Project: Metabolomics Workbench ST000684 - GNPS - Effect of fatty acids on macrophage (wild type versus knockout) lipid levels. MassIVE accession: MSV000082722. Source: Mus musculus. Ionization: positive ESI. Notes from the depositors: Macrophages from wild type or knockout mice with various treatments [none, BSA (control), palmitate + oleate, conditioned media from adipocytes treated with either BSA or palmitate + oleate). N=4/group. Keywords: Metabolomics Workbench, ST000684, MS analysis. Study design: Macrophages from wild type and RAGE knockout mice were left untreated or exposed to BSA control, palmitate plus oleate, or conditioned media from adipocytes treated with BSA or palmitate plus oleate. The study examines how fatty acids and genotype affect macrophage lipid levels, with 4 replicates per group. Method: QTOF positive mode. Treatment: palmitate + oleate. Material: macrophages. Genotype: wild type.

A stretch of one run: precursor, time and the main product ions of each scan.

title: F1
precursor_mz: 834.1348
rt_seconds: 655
masses: [240.2693,549.4822,551.5029,577.5187]
heights: [4,3,10,100]

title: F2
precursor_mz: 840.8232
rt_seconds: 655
masses: [538.5234,539.5278,540.5327,541.5365,564.5402,565.5454,566.5478,567.5490,823.7910,840.8264]
heights: [8,22,25,13,10,26,37,25,13,100]

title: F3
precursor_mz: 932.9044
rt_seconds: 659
masses: [551.5014,577.5166,603.5330,605.5488,631.5644,633.5790,634.5790,659.5947,660.5940,915.8338]
heights: [19,70,14,19,19,98,4,100,4,9]

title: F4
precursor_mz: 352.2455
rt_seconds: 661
masses: [74.0982,352.2501]
heights: [100,42]

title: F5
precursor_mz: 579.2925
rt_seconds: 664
masses: [301.1411,579.2895]
heights: [100,19]

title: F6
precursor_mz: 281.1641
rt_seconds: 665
masses: [121.0281,122.0326,123.0335,149.0227,150.0266,151.0281,206.0888,207.0914,281.1653]
heights: [3,4,3,57,81,100,8,18,20]

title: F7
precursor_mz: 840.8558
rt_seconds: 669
masses: [537.5241,538.5275,539.5319,552.5063,553.5047,565.5537,566.5594,567.5630,581.5363,823.8017]
heights: [6,16,16,10,11,26,90,100,4,23]

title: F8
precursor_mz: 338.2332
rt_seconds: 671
masses: [59.0625,60.0667,60.0835,88.1112,149.0233,205.0900,278.9386,279.0482,279.1643,280.0995]
heights: [100,22,39,7,17,11,6,4,7,6]

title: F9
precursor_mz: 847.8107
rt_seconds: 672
masses: [537.5259,563.5359,565.5535,575.5027,577.5168,579.5440,591.5688,760.5663,830.7005,847.8038]
heights: [11,18,100,9,26,4,87,4,4,67]

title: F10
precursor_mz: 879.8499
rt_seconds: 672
masses: [577.5223,578.5179,579.5284,580.5328,604.5382,605.5457,606.5551,806.7718,862.7901,879.8427]
heights: [5,11,8,13,1,7,13,2,1,100]

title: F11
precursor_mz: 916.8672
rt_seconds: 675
masses: [537.5230,565.5577,612.8879,613.8936,617.5863,619.6038,643.6035,657.5865,899.8477,916.8613]
heights: [20,6,19,12,21,5,42,6,17,100]

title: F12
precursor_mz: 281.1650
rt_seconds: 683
masses: [121.0288,122.0317,123.0341,149.0224,150.0267,151.0280,205.0848,206.0891,207.0918,281.1635]
heights: [4,4,4,51,84,100,3,8,19,25]

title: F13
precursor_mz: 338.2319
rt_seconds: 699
masses: [59.0628,60.0658,60.0832,88.1131,149.0217,205.0823,256.2621,279.1564,296.1917,321.3119]
heights: [100,17,32,5,14,5,5,11,4,9]

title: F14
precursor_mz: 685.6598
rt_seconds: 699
masses: [123.1163,149.0231,279.1595,391.2875,439.3826,440.3805,467.4081,649.1168,649.6262,685.6596]
heights: [2,2,2,5,1,2,2,4,2,100]

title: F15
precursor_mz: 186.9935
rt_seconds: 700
masses: [88.0202,104.9922,113.9384,127.1280,127.9545,145.0941,145.9612,151.0776,169.9661,186.9952]
heights: [16,100,9,14,55,23,22,16,90,81]

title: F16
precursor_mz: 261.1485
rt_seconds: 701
masses: [98.9763,99.9798,141.0031,142.0339,159.0340,159.9958,200.9400,226.1492,242.9661,244.1548]
heights: [100,31,29,19,40,28,27,37,22,20]

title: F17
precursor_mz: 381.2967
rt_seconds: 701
masses: [60.0826,102.1285,103.1312]
heights: [3,100,39]

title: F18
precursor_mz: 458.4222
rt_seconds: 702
masses: [88.1130,173.0406,301.1439,315.1720,315.1893,398.2884,398.3094,441.3208,441.3955,458.4225]
heights: [100,6,14,7,16,20,8,38,6,80]

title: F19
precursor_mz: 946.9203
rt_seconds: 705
masses: [563.5473,577.5155,603.5394,647.6373,648.6420,673.6475,887.5266,929.8798,929.9272,946.9141]
heights: [5,12,13,100,4,90,5,11,6,96]

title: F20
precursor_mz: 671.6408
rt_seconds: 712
masses: [123.1169,393.2993,551.5062,573.4824,635.0977,635.6043,669.4997,671.6432]
heights: [2,5,3,4,3,3,1,100]

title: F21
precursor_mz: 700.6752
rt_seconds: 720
masses: [264.2733,520.5065,537.4849,580.5363,602.5197,618.5146,664.1435,682.5657,683.4913,700.6813]
heights: [2,2,2,23,33,2,3,6,3,100]

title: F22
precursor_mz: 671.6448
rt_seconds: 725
masses: [123.1173,393.2980,551.5042,573.4853,635.1001,635.6018,669.5081,671.6448]
heights: [2,2,2,2,3,2,1,100]

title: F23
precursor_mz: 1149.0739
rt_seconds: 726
masses: [537.5243,551.5011,563.5384,577.5198,849.7913,863.7697,875.8065,889.7868,1132.0477,1149.0778]
heights: [10,6,6,12,10,3,18,26,4,100]

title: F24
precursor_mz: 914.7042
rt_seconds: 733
masses: [829.7249,832.7344,856.7439,870.7146,914.7036]
heights: [100,6,12,3,97]
